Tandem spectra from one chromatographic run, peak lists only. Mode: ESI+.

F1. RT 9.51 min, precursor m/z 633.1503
<peaks>
1. <633.1509, 100>
2. <357.0650, 12>
3. <223.0619, 8>
4. <299.0616, 7>
5. <356.0687, 6>
6. <355.0705, 6>
7. <287.0047, 5>
8. <373.0987, 4>
9. <361.0289, 4>
10. <301.0597, 4>
</peaks>

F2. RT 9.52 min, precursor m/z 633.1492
<peaks>
1. <633.1495, 100>
2. <357.0648, 15>
3. <355.0675, 10>
4. <299.0608, 9>
5. <223.0628, 7>
6. <301.0595, 7>
7. <356.0697, 6>
8. <287.0046, 5>
9. <358.0672, 5>
10. <361.0264, 5>
</peaks>

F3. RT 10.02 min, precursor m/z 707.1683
<peaks>
1. <707.1680, 100>
2. <184.0715, 45>
3. <355.0686, 12>
4. <357.0658, 10>
5. <356.0699, 8>
6. <299.0598, 7>
7. <359.0317, 5>
8. <361.0271, 5>
9. <225.0414, 5>
10. <285.0063, 5>
</peaks>

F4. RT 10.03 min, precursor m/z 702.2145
<peaks>
1. <355.0693, 100>
2. <299.0616, 59>
3. <184.0714, 54>
4. <223.0621, 45>
5. <359.0276, 38>
6. <356.0702, 35>
7. <285.0062, 22>
8. <371.1022, 21>
9. <429.0871, 18>
10. <225.0428, 12>
</peaks>

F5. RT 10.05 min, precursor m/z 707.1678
<peaks>
1. <184.0723, 100>
2. <707.1691, 43>
3. <563.5034, 11>
4. <185.0753, 7>
5. <356.0708, 6>
6. <355.0692, 6>
7. <357.0686, 6>
</peaks>

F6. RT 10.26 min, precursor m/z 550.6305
<peaks>
1. <550.6290, 100>
</peaks>

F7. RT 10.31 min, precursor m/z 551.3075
<peaks>
1. <296.2563, 100>
2. <493.3502, 75>
</peaks>

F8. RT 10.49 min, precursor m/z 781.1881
<peaks>
1. <184.0723, 100>
2. <781.1870, 84>
3. <355.0682, 14>
4. <357.0675, 12>
5. <299.0605, 10>
6. <356.0694, 9>
7. <223.0606, 9>
8. <301.0588, 8>
9. <359.0239, 6>
10. <300.0642, 5>
</peaks>

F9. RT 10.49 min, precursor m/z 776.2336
<peaks>
1. <355.0693, 100>
2. <184.0720, 69>
3. <299.0602, 45>
4. <359.0283, 36>
5. <356.0696, 31>
6. <223.0627, 29>
7. <371.1007, 27>
8. <429.0874, 18>
9. <285.0100, 15>
10. <357.0687, 14>
</peaks>

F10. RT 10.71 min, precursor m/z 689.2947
<peaks>
1. <521.3813, 100>
2. <522.3834, 35>
3. <355.2834, 18>
4. <377.2639, 12>
5. <327.2509, 7>
6. <349.2345, 6>
7. <523.3877, 6>
</peaks>

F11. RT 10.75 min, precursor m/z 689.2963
<peaks>
1. <521.3807, 100>
2. <522.3837, 29>
3. <355.2813, 16>
4. <377.2638, 11>
5. <349.2324, 6>
6. <327.2520, 5>
</peaks>

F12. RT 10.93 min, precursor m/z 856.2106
<peaks>
1. <856.2066, 100>
2. <357.0636, 23>
3. <355.0689, 17>
4. <283.0167, 16>
5. <685.5388, 15>
6. <359.0262, 13>
7. <299.0586, 10>
8. <356.0716, 9>
9. <361.0274, 8>
10. <358.0640, 8>
</peaks>

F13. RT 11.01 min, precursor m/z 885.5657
<peaks>
1. <885.5665, 100>
2. <329.2416, 34>
3. <607.5623, 20>
4. <759.5748, 17>
5. <279.0092, 14>
6. <104.9922, 12>
7. <330.2448, 9>
8. <760.5813, 8>
9. <743.5393, 8>
10. <608.5712, 7>
</peaks>

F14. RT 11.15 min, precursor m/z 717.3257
<peaks>
1. <549.4121, 100>
2. <550.4174, 35>
3. <355.2824, 14>
4. <377.2663, 12>
5. <405.3002, 8>
6. <551.4169, 7>
7. <383.3158, 6>
</peaks>

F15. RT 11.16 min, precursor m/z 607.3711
<peaks>
1. <549.4104, 100>
2. <550.4156, 25>
3. <80.9482, 23>
4. <355.2832, 18>
5. <405.2956, 11>
6. <605.3887, 8>
7. <383.3218, 8>
8. <551.4177, 7>
9. <377.2637, 6>
10. <82.9452, 5>
</peaks>

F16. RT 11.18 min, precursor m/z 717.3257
<peaks>
1. <549.4122, 100>
2. <550.4147, 31>
3. <355.2845, 12>
4. <377.2679, 8>
5. <383.3148, 7>
6. <551.4175, 7>
7. <405.2950, 6>
</peaks>

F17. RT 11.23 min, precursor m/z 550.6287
<peaks>
1. <550.6291, 100>
2. <298.3446, 4>
3. <127.1122, 2>
</peaks>

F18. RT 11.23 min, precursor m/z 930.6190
<peaks>
1. <930.6181, 100>
2. <619.5310, 4>
3. <200.1115, 4>
4. <335.2279, 4>
5. <871.6977, 4>
</peaks>

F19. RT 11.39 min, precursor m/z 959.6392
<peaks>
1. <959.6412, 100>
2. <897.7011, 29>
3. <898.7004, 27>
4. <899.6993, 8>
5. <905.7628, 7>
6. <955.6487, 5>
7. <900.7019, 4>
8. <901.7283, 4>
9. <619.4803, 3>
10. <649.4078, 3>
</peaks>

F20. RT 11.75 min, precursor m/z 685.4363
<peaks>
1. <685.4359, 100>
</peaks>

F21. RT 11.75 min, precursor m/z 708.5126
<peaks>
1. <607.3922, 100>
2. <551.3286, 83>
3. <663.4534, 80>
4. <495.2646, 59>
5. <664.4572, 37>
6. <608.3920, 35>
7. <552.3322, 29>
8. <496.2724, 16>
9. <439.2035, 12>
10. <665.4611, 10>
</peaks>

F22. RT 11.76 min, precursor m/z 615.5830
<peaks>
1. <615.5795, 100>
2. <615.4815, 3>
3. <615.4040, 3>
</peaks>

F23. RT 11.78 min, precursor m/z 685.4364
<peaks>
1. <685.4362, 100>
2. <629.4745, 1>
</peaks>

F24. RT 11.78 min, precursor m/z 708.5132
<peaks>
1. <607.3922, 100>
2. <663.4541, 89>
3. <551.3280, 88>
4. <495.2648, 68>
5. <608.3960, 48>
6. <664.4553, 42>
7. <552.3331, 29>
8. <496.2694, 22>
9. <439.2008, 11>
10. <609.3953, 10>
</peaks>

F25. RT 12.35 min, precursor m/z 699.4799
<peaks>
1. <631.4911, 100>
2. <632.4921, 30>
3. <465.3952, 13>
4. <633.4957, 10>
5. <487.3769, 6>
6. <327.2546, 6>
7. <349.2372, 5>
</peaks>

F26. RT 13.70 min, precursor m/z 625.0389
<peaks>
1. <622.0290, 100>
2. <623.0311, 18>
3. <540.0054, 12>
4. <477.9886, 4>
</peaks>

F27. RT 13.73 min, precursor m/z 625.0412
<peaks>
1. <622.0289, 100>
2. <623.0321, 18>
3. <540.0053, 11>
4. <477.9886, 4>
</peaks>

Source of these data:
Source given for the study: food fermentation metagenome
Mass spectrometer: maXis
Preparation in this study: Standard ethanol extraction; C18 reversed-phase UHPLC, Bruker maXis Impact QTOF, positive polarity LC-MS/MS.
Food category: Infant_formula_NFS
Method: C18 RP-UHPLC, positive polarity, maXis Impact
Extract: ethanol
Data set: GFOP - Food - Plate18 fermentedLQ
Keywords: Global FoodOmics, GFOP, food, fermented, liquid, beverage
